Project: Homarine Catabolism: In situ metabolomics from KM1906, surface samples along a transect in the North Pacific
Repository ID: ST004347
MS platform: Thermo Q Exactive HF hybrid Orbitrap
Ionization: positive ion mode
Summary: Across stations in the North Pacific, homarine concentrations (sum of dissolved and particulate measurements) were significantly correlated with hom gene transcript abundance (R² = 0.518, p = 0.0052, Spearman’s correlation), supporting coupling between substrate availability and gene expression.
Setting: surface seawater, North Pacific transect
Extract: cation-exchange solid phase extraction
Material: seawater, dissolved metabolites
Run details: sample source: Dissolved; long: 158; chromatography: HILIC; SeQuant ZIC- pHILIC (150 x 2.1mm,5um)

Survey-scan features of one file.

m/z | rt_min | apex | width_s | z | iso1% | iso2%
209.154 | 15.67 | 2.0e4 | 33 | - | - | -
99.067 | 15.67 | 1.4e4 | 40 | - | - | -
162.907 | 15.69 | 4.1e4 | 100 | - | - | -
313.983 | 15.69 | 2.4e4 | 68 | - | - | -
228.105 | 15.69 | 1.6e4 | 51 | - | - | -
230.175 | 15.69 | 1.6e4 | 99 | - | - | -
241.060 | 15.69 | 1.5e4 | 19 | - | - | -
140.107 | 15.69 | 1.5e4 | 122 | - | - | -
230.916 | 15.70 | 2.1e4 | 65 | - | - | -
338.870 | 15.70 | 1.8e4 | 34 | - | - | -
171.960 | 15.70 | 1.7e4 | 80 | - | - | -
232.114 | 15.70 | 1.6e4 | 30 | - | - | -
100.051 | 15.72 | 1.8e4 | 34 | - | - | -
105.074 | 15.74 | 3.4e4 | 181 | - | - | -
197.017 | 15.74 | 1.6e4 | 31 | - | - | -
314.147 | 15.74 | 1.6e4 | 93 | - | - | -
383.877 | 15.74 | 1.6e4 | 78 | - | - | -
159.157 | 15.74 | 1.5e4 | 8 | - | - | -
444.895 | 15.77 | 1.6e4 | 34 | - | - | -
462.147 | 15.77 | 1.6e4 | 9 | - | - | -
470.938 | 15.78 | 1.7e4 | 50 | - | - | -
124.042 | 15.80 | 2.2e4 | 11 | - | - | -
354.994 | 15.80 | 1.8e4 | 21 | - | - | -
226.937 | 15.80 | 1.7e4 | 30 | - | - | -
101.060 | 15.80 | 1.7e4 | 16 | - | - | -
227.261 | 15.80 | 1.6e4 | 22 | - | - | -
77.039 | 15.81 | 3.8e4 | 22 | - | - | -
506.853 | 15.81 | 1.7e4 | 160 | - | - | -
109.076 | 15.81 | 1.5e4 | 40 | - | - | -
208.935 | 15.84 | 2.7e4 | 72 | - | - | -
357.973 | 15.84 | 1.5e4 | 35 | - | - | -
124.041 | 15.89 | 2.9e4 | 25 | - | - | -
261.121 | 15.91 | 2.3e4 | 86 | - | - | -
113.060 | 15.92 | 1.7e4 | 140 | - | - | -
94.046 | 15.92 | 1.7e4 | 5 | - | - | -
399.891 | 15.94 | 6.2e4 | 183 | - | - | -
392.960 | 15.94 | 3.0e4 | 47 | - | - | -
504.862 | 15.94 | 1.7e4 | 75 | - | - | -
289.249 | 15.94 | 1.7e4 | 8 | - | - | -
204.913 | 15.94 | 1.5e4 | 16 | - | - | -
479.863 | 15.95 | 2.4e4 | 113 | - | - | -
582.839 | 15.95 | 2.0e4 | 93 | - | - | -
141.051 | 15.97 | 5.3e4 | 7 | - | - | -
133.097 | 15.97 | 3.5e4 | 45 | - | - | -
390.964 | 15.97 | 2.6e4 | 132 | - | - | -
141.091 | 15.97 | 1.8e4 | 49 | - | - | -
173.081 | 15.97 | 1.5e4 | 23 | - | - | -
600.849 | 15.99 | 1.8e4 | 48 | - | - | -
518.902 | 15.99 | 1.7e4 | 63 | - | - | -
304.900 | 16.00 | 3.4e4 | 180 | - | - | -
227.258 | 16.00 | 1.8e4 | 23 | - | - | -
295.973 | 16.00 | 1.6e4 | 26 | - | - | -
208.127 | 16.00 | 1.5e4 | 20 | - | - | -
202.180 | 16.03 | 1.5e4 | 17 | - | - | -
421.873 | 16.05 | 1.6e4 | 138 | - | - | -
97.065 | 16.06 | 1.9e4 | 60 | - | - | -
480.860 | 16.06 | 1.8e4 | 31 | - | - | -
333.056 | 16.06 | 1.8e4 | 69 | - | - | -
401.887 | 16.08 | 5.6e4 | 180 | - | - | -
261.143 | 16.08 | 1.8e4 | 147 | - | - | -
140.126 | 16.11 | 1.5e4 | 38 | - | - | -
422.870 | 16.13 | 5.2e4 | 178 | - | - | -
184.889 | 16.13 | 4.3e4 | 98 | - | - | -
318.939 | 16.13 | 4.1e4 | 65 | - | - | -
395.920 | 16.13 | 3.8e4 | 179 | - | - | -
500.891 | 16.13 | 2.1e4 | 98 | - | - | -
381.881 | 16.13 | 1.6e4 | 80 | - | - | -
462.147 | 16.13 | 1.5e4 | 11 | - | - | -
323.910 | 16.16 | 2.3e4 | 54 | - | - | -
216.159 | 16.16 | 1.7e4 | 49 | - | - | -
477.869 | 16.16 | 1.6e4 | 19 | - | - | -
77.039 | 16.17 | 3.4e4 | 20 | - | - | -
240.884 | 16.17 | 2.5e4 | 73 | - | - | -
224.881 | 16.17 | 1.7e4 | 64 | - | - | -
393.958 | 16.17 | 1.5e4 | 33 | - | - | -
227.261 | 16.19 | 1.6e4 | 15 | - | - | -
123.117 | 16.20 | 1.7e4 | 81 | - | - | -
416.862 | 16.20 | 1.5e4 | 13 | - | - | -
206.140 | 16.20 | 1.5e4 | 72 | - | - | -
99.067 | 16.20 | 1.5e4 | 12 | - | - | -
362.929 | 16.22 | 2.1e4 | 49 | - | - | -
423.869 | 16.24 | 1.5e4 | 12 | - | - | -
469.938 | 16.28 | 4.4e4 | 149 | - | - | -
578.868 | 16.28 | 1.8e4 | 142 | - | - | -
130.061 | 16.28 | 1.7e4 | 135 | - | - | -
476.891 | 16.28 | 1.7e4 | 29 | - | - | -
101.060 | 16.30 | 1.8e4 | 18 | - | - | -
212.165 | 16.30 | 1.6e4 | 94 | - | - | -
108.081 | 16.31 | 1.5e4 | 97 | - | - | -
124.042 | 16.33 | 2.4e4 | 14 | - | - | -
266.915 | 16.33 | 1.6e4 | 141 | - | - | -
244.933 | 16.38 | 3.7e4 | 84 | - | - | -
254.988 | 16.38 | 2.2e4 | 11 | - | - | -
183.102 | 16.38 | 1.5e4 | 77 | - | - | -
128.144 | 16.38 | 1.5e4 | 39 | - | - | -
60.058 | 16.39 | 2.1e4 | 70 | - | - | -
522.873 | 16.39 | 1.8e4 | 148 | - | - | -
274.936 | 16.44 | 1.5e4 | 11 | - | - | -
66.035 | 16.45 | 1.6e4 | 19 | - | - | -
171.102 | 16.47 | 1.5e4 | 64 | - | - | -
